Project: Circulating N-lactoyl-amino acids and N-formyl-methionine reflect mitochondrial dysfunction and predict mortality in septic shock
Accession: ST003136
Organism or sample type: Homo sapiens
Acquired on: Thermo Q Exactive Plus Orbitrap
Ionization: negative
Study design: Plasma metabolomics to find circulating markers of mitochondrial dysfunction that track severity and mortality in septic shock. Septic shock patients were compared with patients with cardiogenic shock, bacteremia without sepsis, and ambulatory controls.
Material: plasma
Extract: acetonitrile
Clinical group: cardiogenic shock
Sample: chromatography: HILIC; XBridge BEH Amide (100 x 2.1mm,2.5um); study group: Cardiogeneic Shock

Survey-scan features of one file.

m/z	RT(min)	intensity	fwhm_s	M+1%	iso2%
179.057	1.79	6.4e5	13	11	-
243.899	1.79	4.1e5	6	-	-
161.914	1.79	1.8e5	9	-	-
245.895	1.79	1.4e5	7	-	-
216.078	1.79	1.1e5	17	-	-
162.940	1.79	7.2e4	8	-	-
153.019	1.79	5.6e4	21	-	-
821.567	1.79	5.4e4	13	-	-
398.124	1.79	4.5e4	11	-	-
221.875	1.79	4.4e4	5	-	-
497.215	1.79	4.1e4	11	-	-
150.002	1.79	3.7e4	25	-	-
425.124	1.79	3.7e4	7	-	-
847.581	1.79	3.1e4	6	-	-
458.003	1.79	3.0e4	5	-	-
164.035	1.81	2.0e5	19	-	-
570.342	1.81	9.9e4	7	29	-
129.031	1.81	8.4e4	13	-	-
172.088	1.81	8.1e4	17	-	-
263.023	1.81	7.6e4	14	-	-
169.018	1.81	5.4e4	15	-	-
115.035	1.81	4.7e4	6	-	-
194.856	1.81	3.6e4	7	-	-
203.129	1.81	3.4e4	17	-	-
307.104	1.81	3.2e4	7	-	-
196.853	1.81	2.7e4	6	-	-
461.124	1.81	2.7e4	7	-	-
92.975	1.81	2.6e4	12	-	-
114.020	1.83	6.7e5	13	5	-
394.056	1.83	4.8e5	8	17	-
240.036	1.83	5.2e4	8	-	-
399.033	1.83	4.9e4	11	-	-
104.026	1.83	3.9e4	12	-	-
197.118	1.83	3.8e4	23	-	-
397.208	1.83	3.6e4	5	-	-
137.892	1.83	2.9e4	12	-	-
243.992	1.83	2.9e4	12	-	-
148.970	1.83	2.8e4	6	-	-
131.069	1.83	2.6e4	7	-	-
134.895	1.85	7.6e5	10	-	-
134.007	1.85	4.2e5	18	9	-
188.072	1.85	3.3e5	23	13	-
117.030	1.85	2.9e5	12	-	-
136.892	1.85	2.3e5	10	-	-
113.097	1.85	1.5e5	22	-	-
115.036	1.85	1.2e5	5	-	-
331.061	1.85	1.1e5	16	-	-
203.997	1.85	1.0e5	13	-	-
135.895	1.85	1.0e5	7	-	-
336.038	1.85	7.7e4	14	-	-
112.040	1.85	4.3e4	24	-	-
94.992	1.85	4.0e4	7	-	-
436.159	1.85	3.2e4	10	-	-
143.991	1.85	3.0e4	15	-	-
149.061	1.87	3.5e5	20	9	-
134.865	1.87	2.4e5	12	-	-
169.834	1.87	1.2e5	12	-	-
167.837	1.87	1.2e5	11	-	-
171.832	1.87	6.4e4	11	-	-
562.316	1.87	6.3e4	24	-	-
80.965	1.87	5.3e4	13	-	-
101.981	1.87	4.8e4	12	-	-
94.995	1.87	4.8e4	13	-	-
169.048	1.87	4.2e4	13	-	-
162.020	1.87	3.8e4	16	-	-
608.314	1.87	3.6e4	8	-	-
115.047	1.87	3.2e4	11	-	-
564.287	1.87	3.0e4	7	-	-
167.071	1.87	2.8e4	17	-	-
119.947	1.87	2.6e4	7	-	-
133.992	1.89	6.3e5	14	-	-
132.868	1.89	4.2e5	12	-	-
171.056	1.89	1.1e5	36	-	-
610.373	1.89	9.2e4	14	31	-
183.066	1.89	7.3e4	19	-	-
133.051	1.89	6.4e4	13	-	-
213.017	1.89	6.3e4	10	-	-
213.044	1.89	5.7e4	12	-	-
83.036	1.89	5.7e4	11	-	-
386.211	1.89	4.9e4	18	-	-
268.997	1.89	4.7e4	13	-	-
544.298	1.89	4.5e4	22	-	-
393.292	1.89	3.4e4	26	-	-
166.015	1.89	3.4e4	20	-	-
135.987	1.89	3.0e4	11	-	-
162.866	1.89	2.7e4	8	-	-
136.863	1.91	1.0e5	12	-	-
210.104	1.91	4.7e4	19	-	-
271.094	1.91	4.4e4	12	-	-
257.070	1.91	4.2e4	21	-	-
243.180	1.91	4.1e4	23	-	-
197.043	1.93	1.3e5	18	-	-
222.992	1.93	5.8e4	14	-	-
164.986	1.93	5.2e4	12	-	-
199.018	1.93	4.7e4	11	-	-
456.245	1.93	4.2e4	18	-	-
197.093	1.93	3.7e4	13	-	-
435.252	1.93	3.3e4	13	-	-
369.213	1.93	2.9e4	12	-	-
429.234	1.95	4.6e5	19	23	-
473.260	1.95	4.0e5	20	22	-
561.313	1.95	2.1e5	24	-	-
160.040	1.95	1.1e5	14	-	-
221.067	1.95	1.0e5	13	-	-
530.302	1.95	9.3e4	13	-	-
200.129	1.95	7.0e4	16	-	-
367.037	1.95	6.2e4	10	-	-
606.343	1.95	5.0e4	24	-	-
197.022	1.95	3.9e4	5	-	-
166.984	1.95	3.8e4	14	-	-
119.050	1.95	3.1e4	16	-	-
532.298	1.95	3.1e4	8	-	-
198.114	1.95	3.0e4	7	-	-
581.296	1.95	2.8e4	6	-	-
353.161	1.97	4.7e5	20	-	-
116.929	1.97	4.2e5	12	-	-
517.287	1.97	3.4e5	23	25	-
242.176	1.97	2.6e5	25	-	-
385.208	1.97	2.5e5	18	-	-
172.958	1.97	1.2e5	13	-	-
145.041	1.97	6.6e4	46	-	-
96.970	1.97	6.0e4	13	-	-
186.077	1.97	6.0e4	19	-	-
456.202	1.97	5.8e4	7	-	-
155.033	1.97	5.0e4	13	-	-
117.929	1.97	4.6e4	18	-	-
457.265	1.97	4.5e4	11	-	-
187.098	1.97	4.2e4	18	-	-
296.066	1.97	3.8e4	6	-	-
413.239	1.97	3.8e4	14	-	-
537.269	1.97	3.5e4	6	-	-
493.242	1.97	3.2e4	6	-	-
143.035	1.97	3.2e4	10	-	-
196.994	1.97	3.1e4	11	-	-
95.980	1.97	3.0e4	16	-	-
693.392	1.97	2.9e4	22	-	-
176.984	1.97	2.9e4	11	-	-
204.124	1.97	2.7e4	7	-	-
179.035	1.99	2.3e5	25	13	-
125.036	1.99	1.0e5	13	-	-
147.045	1.99	5.4e4	24	-	-
341.182	1.99	5.2e4	17	-	-
136.991	1.99	4.8e4	20	-	-
132.996	1.99	4.5e4	18	-	-
163.051	1.99	4.1e4	11	-	-
100.986	1.99	3.5e4	11	-	-
412.219	1.99	2.9e4	13	-	-
156.005	1.99	2.8e4	13	-	-
178.815	2.01	1.3e5	5	-	-
410.987	2.03	7.9e4	6	-	-
163.896	2.03	7.0e4	6	-	-
412.985	2.03	6.3e4	5	-	-
165.894	2.03	5.3e4	8	-	-
138.875	2.03	3.7e4	19	-	-
114.936	2.05	3.5e5	23	-	-
220.767	2.05	1.5e5	19	-	-
305.679	2.05	1.5e5	18	-	-
605.340	2.05	1.2e5	25	-	-
145.087	2.05	1.1e5	50	-	-
122.025	2.05	6.2e4	36	-	-
627.242	2.05	4.7e4	13	-	-
340.015	2.05	3.8e4	7	-	-
307.677	2.05	3.7e4	16	-	-
342.013	2.05	3.7e4	8	-	-
351.020	2.05	3.4e4	5	-	-
353.018	2.05	2.9e4	6	-	-
176.905	2.05	2.6e4	16	-	-
303.681	2.07	2.6e5	18	-	-
885.550	2.07	1.5e5	10	56	25
243.765	2.07	9.0e4	16	-	-
246.770	2.07	8.0e4	18	-	-
115.037	2.07	7.9e4	7	-	-
649.366	2.07	6.1e4	25	-	-
581.218	2.07	5.7e4	12	-	-
242.970	2.07	5.3e4	8	-	-
240.972	2.07	5.2e4	8	-	-
539.189	2.07	5.0e4	10	-	-
241.767	2.07	4.2e4	14	-	-
162.920	2.07	3.9e4	13	-	-
671.269	2.07	3.2e4	14	-	-
136.877	2.07	3.0e4	19	-	-
104.026	2.07	2.8e4	36	-	-
307.055	2.07	2.7e4	6	-	-
224.963	2.07	2.6e4	8	-	-
331.130	2.09	8.9e4	17	-	-
331.655	2.09	5.8e4	14	-	-
495.164	2.09	3.2e4	6	-	-
333.653	2.09	3.1e4	13	-	-
680.155	2.09	2.9e4	12	-	-
160.843	2.11	5.0e5	11	-	-
169.850	2.11	4.6e5	18	-	-
167.852	2.11	3.2e5	19	-	-
222.765	2.11	3.0e5	20	-	-
162.841	2.11	2.5e5	11	-	-
158.845	2.11	2.4e5	12	-	-
301.683	2.11	2.0e5	18	-	-
127.076	2.11	1.7e5	17	-	-
296.689	2.11	1.6e5	13	-	-
171.848	2.11	1.4e5	18	-	-
151.040	2.11	1.1e5	29	-	-
203.903	2.11	1.0e5	11	-	-
220.894	2.11	9.7e4	13	-	-
294.690	2.11	7.1e4	12	-	-
537.191	2.11	5.2e4	10	-	-
583.216	2.11	5.2e4	12	-	-
857.518	2.11	4.8e4	7	-	-
264.921	2.11	3.7e4	16	-	-
317.099	2.11	3.3e4	14	-	-
233.932	2.11	3.3e4	10	-	-
216.014	2.11	2.7e4	19	-	-
184.823	2.13	6.5e5	12	-	-
435.085	2.13	4.9e5	18	-	-
115.004	2.13	4.3e5	12	-	-
214.018	2.13	2.8e5	20	-	-
337.004	2.13	2.6e5	16	14	102
224.763	2.13	2.3e5	20	-	-
179.844	2.13	2.2e5	17	-	-
181.842	2.13	2.2e5	16	-	-
205.901	2.13	1.9e5	11	-	-
298.686	2.13	1.8e5	11	-	-
218.896	2.13	1.8e5	13	-	-
198.799	2.13	1.3e5	13	-	-
176.850	2.13	1.0e5	16	-	-
207.899	2.13	1.0e5	11	-	-
300.683	2.13	9.6e4	11	-	-
216.898	2.13	9.3e4	13	-	-
177.870	2.13	8.3e4	11	-	-
600.246	2.13	7.3e4	17	33	-
196.801	2.13	6.6e4	12	-	-
299.685	2.13	6.0e4	18	-	-
678.158	2.13	5.9e4	11	-	-
226.761	2.13	5.3e4	19	-	-
625.244	2.13	5.1e4	13	-	-
228.954	2.13	4.7e4	14	-	-
175.872	2.13	4.5e4	8	-	-
417.052	2.13	4.4e4	18	-	-
356.876	2.13	4.4e4	11	-	-
358.874	2.13	4.2e4	11	-	-
415.054	2.13	4.1e4	18	-	-
473.209	2.13	3.9e4	11	-	-
266.918	2.13	3.8e4	16	-	-
207.051	2.13	3.3e4	28	-	-
302.680	2.13	2.9e4	5	-	-
527.128	2.13	2.8e4	11	-	-
572.236	2.13	2.7e4	8	-	-
180.827	2.15	6.5e5	13	-	-
574.252	2.15	3.8e5	17	28	99
434.090	2.15	1.1e5	17	-	-
200.797	2.15	6.7e4	13	-	-
226.956	2.15	4.4e4	13	-	-
179.867	2.15	4.2e4	8	-	-
442.054	2.15	3.4e4	16	-	-
676.160	2.15	3.4e4	8	-	-
669.271	2.15	3.0e4	11	-	-
284.733	2.15	2.8e4	7	-	-
100.004	2.17	3.5e5	14	-	-
80.919	2.17	1.0e5	11	-	-
305.187	2.17	8.3e4	29	-	-
413.054	2.17	5.4e4	16	-	-
118.911	2.17	5.1e4	19	-	-
416.022	2.17	3.1e4	41	-	-
72.993	2.19	5.6e5	18	-	-
250.766	2.19	1.5e5	18	-	-
600.270	2.19	8.9e4	14	30	75
120.909	2.19	5.6e4	19	-	-
411.056	2.19	5.5e4	16	-	-
471.212	2.19	3.8e4	11	-	-
323.007	2.19	3.6e4	10	-	-
252.764	2.19	3.3e4	16	-	-
833.519	2.19	3.0e4	6	-	-
526.218	2.19	3.0e4	11	-	-
628.362	2.19	2.8e4	11	-	-
211.072	2.21	7.1e5	13	-	-
189.004	2.21	2.9e5	14	-	-
230.977	2.21	2.2e5	12	-	-
232.975	2.21	2.2e5	13	-	-
248.768	2.21	1.9e5	18	-	-
375.605	2.21	1.1e5	14	-	-
577.253	2.21	1.0e5	17	-	-
80.914	2.21	1.0e5	16	-	-
329.657	2.21	5.0e4	14	-	-
624.249	2.21	4.9e4	13	-	-
80.893	2.21	4.5e4	7	-	-
433.087	2.23	5.0e5	17	-	-
117.019	2.23	1.7e5	17	-	-
436.088	2.23	1.1e5	17	-	-
598.252	2.23	9.3e4	17	37	-
161.009	2.23	9.1e4	8	-	-
373.607	2.23	8.7e4	13	-	-
377.603	2.23	8.3e4	14	-	-
604.281	2.23	6.7e4	14	35	-
270.928	2.23	6.1e4	14	-	-
602.286	2.23	6.1e4	12	-	-
268.930	2.23	5.6e4	13	-	-
197.057	2.23	5.6e4	13	-	-
566.366	2.23	5.2e4	12	-	-
622.251	2.23	4.5e4	13	-	-
93.035	2.23	4.2e4	31	-	-
377.270	2.23	4.1e4	30	-	-
318.017	2.23	3.9e4	8	-	-
605.366	2.23	3.9e4	11	-	-
160.922	2.23	3.4e4	18	-	-
444.052	2.23	2.6e4	16	-	-
111.020	2.25	2.4e5	13	-	-
135.045	2.25	2.4e5	22	9	-
122.033	2.25	9.7e4	23	-	-
194.057	2.25	4.0e4	12	-	-
257.078	2.25	3.5e4	14	-	-
316.019	2.25	3.5e4	8	-	-
529.125	2.25	2.9e4	13	-	-
379.601	2.25	2.8e4	10	-	-
528.233	2.27	3.1e5	8	31	-
102.028	2.27	1.9e5	21	13	-
319.005	2.27	1.5e5	11	-	-
113.036	2.27	1.1e5	16	-	-
140.986	2.27	9.6e4	18	-	-
105.038	2.27	8.1e4	29	-	-
449.255	2.27	3.7e4	11	-	-
143.021	2.27	3.0e4	48	-	-
101.021	2.27	3.0e4	17	-	-
583.344	2.27	2.8e4	10	-	-
530.231	2.29	3.4e5	8	28	-
321.002	2.29	1.1e5	11	-	-
604.326	2.29	3.5e4	11	-	-
506.324	2.29	2.9e4	13	-	-
115.015	2.29	2.7e4	23	-	-
254.623	2.31	5.6e5	17	30	-
257.734	2.31	7.4e4	6	-	-
259.731	2.31	7.4e4	6	-	-
564.350	2.31	6.9e4	12	-	-
106.047	2.31	2.9e4	15	-	-
177.128	2.31	2.7e4	18	-	-
132.900	2.31	2.7e4	5	-	-
569.365	2.31	2.6e4	11	-	-
134.895	2.33	4.7e5	15	-	-
124.040	2.33	2.7e5	23	7	-
114.936	2.33	2.6e5	53	-	-
136.892	2.33	1.3e5	15	-	-
91.056	2.33	1.2e5	21	-	-
106.044	2.33	1.1e5	19	-	-
354.164	2.33	1.1e5	12	-	-
596.357	2.33	6.8e4	12	38	-
199.109	2.33	6.7e4	12	-	-
183.027	2.33	5.3e4	16	-	-
135.895	2.33	5.3e4	12	-	-
510.253	2.33	4.6e4	29	-	-
139.051	2.33	4.5e4	21	-	-
213.784	2.33	4.4e4	6	-	-
669.389	2.33	3.9e4	10	-	-
204.818	2.33	3.1e4	6	-	-
215.781	2.33	3.1e4	9	-	-
194.997	2.35	7.6e5	18	6	-
167.083	2.35	7.2e5	17	10	-
580.326	2.35	1.2e5	12	-	-
178.815	2.35	1.1e5	10	-	-
526.294	2.35	8.8e4	13	35	-
239.079	2.35	8.6e4	15	-	-
176.817	2.35	7.3e4	9	-	-
140.072	2.35	6.2e4	21	-	-
180.813	2.35	5.5e4	10	-	-
554.382	2.35	4.5e4	12	-	-
554.303	2.35	3.9e4	12	-	-
636.350	2.35	3.9e4	15	-	-
113.061	2.35	3.6e4	49	-	-
436.284	2.35	3.6e4	10	-	-
558.332	2.35	3.6e4	15	-	-
435.252	2.35	3.3e4	12	-	-
215.994	2.35	2.7e4	42	-	-
130.066	2.37	7.4e5	13	-	-
524.278	2.37	2.8e5	13	30	-
129.019	2.37	1.7e5	17	-	-
409.236	2.37	9.4e4	12	21	-
557.355	2.37	5.7e4	13	-	-
352.113	2.37	4.7e4	36	-	-
241.075	2.37	4.7e4	11	-	-
277.052	2.37	3.3e4	10	-	-
228.160	2.37	3.3e4	19	-	-
223.134	2.37	3.2e4	27	-	-
576.330	2.37	3.1e4	22	-	-
431.218	2.37	3.1e4	9	-	-
149.945	2.37	2.9e4	23	-	-
500.279	2.39	5.2e5	15	28	-
530.302	2.39	1.2e5	11	28	32
275.055	2.39	1.0e5	11	-	-
125.900	2.39	5.5e4	12	-	-
309.207	2.39	3.5e4	22	-	-
343.213	2.39	2.7e4	16	-	-
181.054	2.41	6.7e4	11	-	-
943.639	2.41	5.0e4	10	53	-
554.311	2.41	4.3e4	11	-	-
491.240	2.41	3.3e4	11	-	-
306.994	2.41	2.8e4	6	-	-
130.066	2.43	7.2e5	9	-	-
167.837	2.43	4.8e4	9	-	-
169.834	2.43	4.5e4	9	-	-
120.057	2.43	3.5e4	45	-	-
146.966	2.43	3.3e4	9	-	-
160.868	2.43	3.3e4	11	-	-
478.294	2.45	2.6e5	21	30	-
125.900	2.45	7.7e4	17	-	-
